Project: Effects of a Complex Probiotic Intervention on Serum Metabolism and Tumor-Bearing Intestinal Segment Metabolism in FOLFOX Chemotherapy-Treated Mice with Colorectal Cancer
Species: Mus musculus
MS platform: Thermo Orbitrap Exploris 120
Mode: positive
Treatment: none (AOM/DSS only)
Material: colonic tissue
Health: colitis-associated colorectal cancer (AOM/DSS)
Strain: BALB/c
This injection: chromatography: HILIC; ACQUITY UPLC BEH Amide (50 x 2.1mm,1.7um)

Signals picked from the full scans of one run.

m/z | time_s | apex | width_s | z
189.135 | 163 | 8.2e5 | 5 | -
254.031 | 163 | 6.8e5 | 4 | -
230.139 | 163 | 5.2e5 | 3 | -
176.139 | 163 | 4.3e5 | 5 | -
143.035 | 163 | 3.9e5 | 8 | -
141.005 | 163 | 3.3e5 | 10 | -
281.030 | 163 | 3.1e5 | 11 | -
104.053 | 163 | 2.9e5 | 7 | -
185.021 | 163 | 2.5e5 | 9 | -
154.134 | 163 | 2.5e5 | 10 | -
85.027 | 163 | 2.0e5 | 4 | -
235.023 | 163 | 1.9e5 | 3 | -
209.052 | 163 | 1.9e5 | 8 | -
170.023 | 163 | 1.7e5 | 8 | -
404.992 | 163 | 1.6e5 | 7 | -
258.014 | 163 | 1.6e5 | 7 | -
100.113 | 163 | 1.6e5 | 3 | -
182.074 | 163 | 1.5e5 | 8 | -
248.026 | 163 | 1.5e5 | 3 | -
352.009 | 163 | 1.5e5 | 3 | -
196.952 | 163 | 1.4e5 | 8 | -
268.104 | 163 | 1.3e5 | 7 | -
160.987 | 163 | 1.2e5 | 7 | -
597.332 | 163 | 1.1e5 | 5 | -
224.979 | 163 | 1.1e5 | 7 | -
165.059 | 163 | 1.1e5 | 6 | -
160.901 | 163 | 1.0e5 | 7 | -
270.059 | 163 | 9.9e4 | 5 | -
138.055 | 164 | 2.0e6 | 5 | 1
159.065 | 164 | 1.4e6 | 3 | -
256.094 | 164 | 9.7e5 | 7 | 1
85.028 | 164 | 9.2e5 | 3 | -
232.049 | 164 | 7.3e5 | 4 | -
85.030 | 164 | 7.0e5 | 3 | -
300.129 | 164 | 5.3e5 | 3 | -
246.145 | 164 | 3.9e5 | 3 | -
316.106 | 164 | 3.5e5 | 3 | -
222.055 | 164 | 3.2e5 | 3 | -
139.988 | 164 | 2.8e5 | 16 | -
270.006 | 164 | 2.7e5 | 4 | -
206.027 | 164 | 2.2e5 | 31 | -
257.005 | 164 | 2.0e5 | 4 | -
336.034 | 164 | 1.9e5 | 3 | -
194.022 | 164 | 1.8e5 | 3 | -
144.102 | 164 | 1.8e5 | 3 | -
278.954 | 164 | 1.7e5 | 8 | -
123.040 | 164 | 1.6e5 | 9 | -
186.036 | 164 | 1.4e5 | 12 | -
241.050 | 164 | 1.4e5 | 13 | -
284.046 | 164 | 1.3e5 | 4 | -
225.039 | 164 | 1.2e5 | 10 | -
313.055 | 164 | 1.2e5 | 3 | -
208.075 | 164 | 1.2e5 | 5 | -
185.059 | 164 | 1.1e5 | 3 | -
412.019 | 164 | 1.1e5 | 3 | -
202.013 | 164 | 1.1e5 | 4 | -
213.053 | 164 | 1.0e5 | 3 | -
249.002 | 164 | 1.0e5 | 6 | -
194.041 | 164 | 1.0e5 | 5 | -
158.012 | 165 | 1.4e6 | 11 | 1
175.108 | 165 | 9.0e5 | 3 | -
206.078 | 165 | 6.0e5 | 4 | -
200.997 | 165 | 5.0e5 | 21 | -
263.061 | 165 | 4.8e5 | 4 | -
247.004 | 165 | 4.8e5 | 8 | -
282.141 | 165 | 4.6e5 | 3 | -
307.062 | 165 | 3.6e5 | 10 | 1
223.041 | 165 | 3.5e5 | 8 | -
323.040 | 165 | 3.4e5 | 8 | -
173.071 | 165 | 3.2e5 | 8 | -
279.038 | 165 | 3.1e5 | 4 | -
239.019 | 165 | 2.9e5 | 6 | -
225.072 | 165 | 2.4e5 | 8 | -
199.039 | 165 | 1.9e5 | 3 | -
300.024 | 165 | 1.8e5 | 3 | -
160.045 | 165 | 1.6e5 | 8 | -
202.056 | 165 | 1.5e5 | 5 | -
306.028 | 165 | 1.4e5 | 8 | -
128.143 | 165 | 1.3e5 | 16 | -
255.981 | 165 | 1.3e5 | 8 | -
216.003 | 165 | 1.3e5 | 4 | -
172.152 | 165 | 1.2e5 | 15 | -
364.016 | 165 | 1.1e5 | 7 | -
348.039 | 165 | 1.1e5 | 6 | -
199.999 | 165 | 7.0e5 | 25 | -
210.089 | 165 | 3.7e5 | 5 | -
262.981 | 165 | 3.2e5 | 8 | -
197.992 | 165 | 3.0e5 | 8 | -
322.990 | 165 | 2.8e5 | 7 | -
238.095 | 165 | 2.3e5 | 6 | -
338.966 | 165 | 2.2e5 | 8 | -
222.005 | 165 | 2.0e5 | 23 | -
169.026 | 165 | 1.1e5 | 43 | -
199.001 | 166 | 1.2e6 | 20 | -
200.023 | 166 | 1.0e6 | 10 | 1
189.123 | 166 | 7.4e5 | 4 | -
282.014 | 166 | 4.7e5 | 8 | -
240.003 | 166 | 3.8e5 | 8 | -
182.066 | 166 | 2.2e5 | 25 | -
158.972 | 166 | 2.0e5 | 18 | -
143.995 | 166 | 1.8e5 | 17 | -
158.996 | 166 | 1.5e5 | 6 | -
171.113 | 166 | 1.3e5 | 13 | -
155.118 | 166 | 1.0e5 | 15 | -
136.062 | 167 | 2.0e6 | 5 | 1
74.096 | 167 | 1.5e6 | 16 | 1
89.034 | 167 | 1.4e6 | 4 | -
184.045 | 167 | 9.4e5 | 19 | -
125.107 | 167 | 8.1e5 | 9 | -
169.986 | 167 | 7.8e5 | 3 | -
117.102 | 167 | 6.1e5 | 7 | -
229.994 | 167 | 4.5e5 | 2 | -
116.082 | 167 | 4.2e5 | 9 | -
90.055 | 167 | 3.3e5 | 18 | -
89.071 | 167 | 3.3e5 | 11 | -
145.133 | 167 | 3.1e5 | 4 | -
71.060 | 167 | 2.8e5 | 10 | -
99.055 | 167 | 2.6e5 | 12 | -
190.097 | 167 | 2.4e5 | 9 | -
157.083 | 167 | 2.2e5 | 18 | -
138.041 | 167 | 2.1e5 | 11 | -
112.062 | 167 | 2.1e5 | 5 | -
88.087 | 167 | 1.9e5 | 17 | -
244.104 | 167 | 1.8e5 | 6 | -
157.975 | 167 | 1.7e5 | 17 | -
170.129 | 167 | 1.7e5 | 15 | -
113.046 | 167 | 1.6e5 | 9 | -
155.068 | 167 | 1.4e5 | 10 | -
359.240 | 167 | 1.3e5 | 5 | -
144.982 | 167 | 1.2e5 | 12 | -
216.134 | 167 | 1.2e5 | 12 | -
141.138 | 167 | 1.1e5 | 9 | -
113.082 | 167 | 1.0e5 | 11 | -
92.070 | 167 | 1.0e5 | 11 | -
230.044 | 167 | 1.5e6 | 10 | 1
112.050 | 167 | 1.3e6 | 9 | -
127.123 | 167 | 1.3e6 | 14 | -
246.022 | 167 | 1.3e6 | 9 | 1
89.107 | 167 | 1.0e6 | 12 | -
168.090 | 167 | 7.7e5 | 4 | -
84.081 | 167 | 7.4e5 | 12 | -
99.092 | 167 | 6.7e5 | 12 | -
122.081 | 167 | 5.6e5 | 6 | -
162.076 | 167 | 4.4e5 | 3 | -
207.028 | 167 | 4.4e5 | 9 | -
87.055 | 167 | 3.4e5 | 9 | -
101.071 | 167 | 3.1e5 | 10 | -
148.097 | 167 | 3.1e5 | 3 | -
291.016 | 167 | 3.0e5 | 8 | -
111.055 | 167 | 2.7e5 | 10 | -
163.050 | 167 | 2.3e5 | 11 | -
272.099 | 167 | 2.2e5 | 8 | -
245.088 | 167 | 2.1e5 | 9 | -
159.113 | 167 | 1.4e5 | 14 | -
115.086 | 167 | 1.4e5 | 16 | -
332.005 | 167 | 1.3e5 | 7 | -
128.082 | 167 | 1.3e5 | 14 | -
103.123 | 167 | 1.1e5 | 9 | -
165.102 | 167 | 1.1e5 | 16 | -
145.097 | 167 | 1.1e5 | 14 | -
389.250 | 167 | 1.0e5 | 3 | -
205.118 | 168 | 2.0e6 | 4 | 1
773.076 | 168 | 1.6e6 | 5 | -
330.010 | 168 | 1.2e6 | 8 | -
228.109 | 168 | 1.1e6 | 3 | -
575.556 | 168 | 7.6e5 | 3 | 1
246.133 | 168 | 7.4e5 | 3 | -
184.073 | 168 | 5.9e5 | 6 | -
520.039 | 168 | 5.0e5 | 4 | 2
286.176 | 168 | 4.3e5 | 3 | -
332.517 | 168 | 4.0e5 | 3 | -
512.050 | 168 | 4.0e5 | 4 | -
303.145 | 168 | 3.9e5 | 6 | -
202.118 | 168 | 3.8e5 | 12 | -
242.079 | 168 | 3.7e5 | 5 | -
147.113 | 168 | 3.7e5 | 6 | -
297.121 | 168 | 3.6e5 | 5 | -
171.076 | 168 | 3.1e5 | 5 | -
156.076 | 168 | 3.0e5 | 4 | -
770.068 | 168 | 2.7e5 | 3 | 1
415.993 | 168 | 2.6e5 | 6 | -
895.082 | 168 | 2.3e5 | 3 | -
223.006 | 168 | 2.3e5 | 9 | -
449.542 | 168 | 2.3e5 | 3 | -
782.057 | 168 | 2.1e5 | 4 | -
157.097 | 168 | 2.1e5 | 5 | -
306.994 | 168 | 1.6e5 | 6 | -
183.076 | 168 | 1.5e5 | 9 | -
134.117 | 168 | 1.4e5 | 3 | -
957.587 | 168 | 1.4e5 | 3 | -
198.124 | 168 | 1.4e5 | 11 | -
324.528 | 168 | 1.4e5 | 3 | -
148.060 | 168 | 1.1e5 | 15 | -
141.113 | 168 | 1.1e5 | 15 | -
203.150 | 168 | 1.1e5 | 4 | -
114.091 | 168 | 1.1e5 | 15 | -
125.071 | 168 | 1.1e5 | 14 | -
226.091 | 168 | 1.1e5 | 3 | -
186.112 | 168 | 1.0e5 | 10 | -
518.092 | 169 | 1.9e6 | 3 | 1
